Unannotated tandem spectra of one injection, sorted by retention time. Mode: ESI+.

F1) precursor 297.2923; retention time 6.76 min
intense: [256.261]
moderate: [257.264]
faint: [113.049, 158.969, 161.971, 174.016, 219.181, 225.102, 226.948, 229.031, 257.238, 258.278, 261.219, 282.279, 295.098]

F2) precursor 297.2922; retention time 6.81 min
intense: [256.263]
moderate: [257.265]
faint: [158.961, 184.886, 219.101, 238.251]

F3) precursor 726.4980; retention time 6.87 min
intense: [176.055, 226.948, 637.478, 638.477]
moderate: [163.156, 330.286, 362.924, 374.282, 397.027, 420.228, 472.814, 579.432, 647.331, 668.877, 691.437, 723.525, 723.619, 724.535]

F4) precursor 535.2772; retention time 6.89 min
intense: [533.253]
moderate: [447.215, 507.278]
faint: [408.246, 434.210, 434.237, 435.250, 461.231, 461.268, 464.301, 473.234, 475.240, 489.261, 506.226, 508.276, 509.654, 517.277, 533.326]

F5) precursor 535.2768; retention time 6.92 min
intense: [533.252]
faint: [215.119, 284.303, 433.201, 433.238, 436.254, 445.211, 447.217, 447.255, 448.210, 461.271, 462.233, 462.274, 489.263, 505.262, 507.226, 507.279, 533.325]

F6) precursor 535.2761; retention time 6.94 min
intense: [533.256, 535.270]
faint: [264.950, 304.079, 322.930, 351.102, 434.240, 435.255, 436.269, 447.215, 448.242, 459.207, 499.155, 505.261, 507.274, 508.274, 518.268, 533.413]

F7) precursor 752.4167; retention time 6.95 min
intense: [709.378, 710.382, 711.381]
moderate: [226.950, 712.379]
faint: [136.076, 158.963, 231.053, 313.269, 663.482, 665.406, 686.273, 693.358, 694.364, 695.352, 748.468, 749.493, 750.571]

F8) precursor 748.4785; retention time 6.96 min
intense: [709.379, 710.379]
moderate: [693.344, 711.372]
faint: [191.180, 222.099, 239.882, 265.171, 301.056, 387.268, 613.812, 695.370, 701.352, 709.491, 712.379, 727.507, 745.490, 748.469]

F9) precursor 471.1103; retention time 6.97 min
intense: [471.104]
moderate: [172.116]
faint: [116.052, 128.138, 173.122, 184.890, 214.171, 265.106, 286.033, 290.697, 336.924, 417.254, 446.943, 452.451, 468.298, 468.544, 469.233, 469.273]

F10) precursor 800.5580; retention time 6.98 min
intense: [800.547]
moderate: [624.515, 625.519]
faint: [91.055, 277.046, 376.163, 381.206, 384.290, 444.309, 497.183, 537.248, 544.315, 588.188, 624.145, 626.528, 727.701, 754.564, 798.536]

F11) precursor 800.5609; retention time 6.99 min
intense: [624.519, 625.520]
moderate: [226.952, 243.180, 254.875, 317.127, 320.866, 362.924, 373.854, 448.265, 467.274, 625.032, 666.550, 733.576, 745.798, 771.425, 797.540, 798.548]

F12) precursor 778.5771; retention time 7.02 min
intense: [602.536, 778.566]
moderate: [282.279, 584.519, 603.534]
faint: [264.271, 265.256, 300.288, 301.288, 374.300, 469.285, 566.508, 567.521, 585.523, 602.693, 604.536, 693.414, 760.553]

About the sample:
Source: Cyanobacteria
MS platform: maXis
Study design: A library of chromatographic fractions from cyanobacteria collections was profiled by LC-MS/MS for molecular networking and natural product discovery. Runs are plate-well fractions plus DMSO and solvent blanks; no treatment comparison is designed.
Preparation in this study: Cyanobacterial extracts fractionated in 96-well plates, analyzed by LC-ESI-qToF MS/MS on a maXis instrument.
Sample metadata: method: LC-ESI-qToF MS/MS, maXis
Dataset: Cyanobacteria
Repository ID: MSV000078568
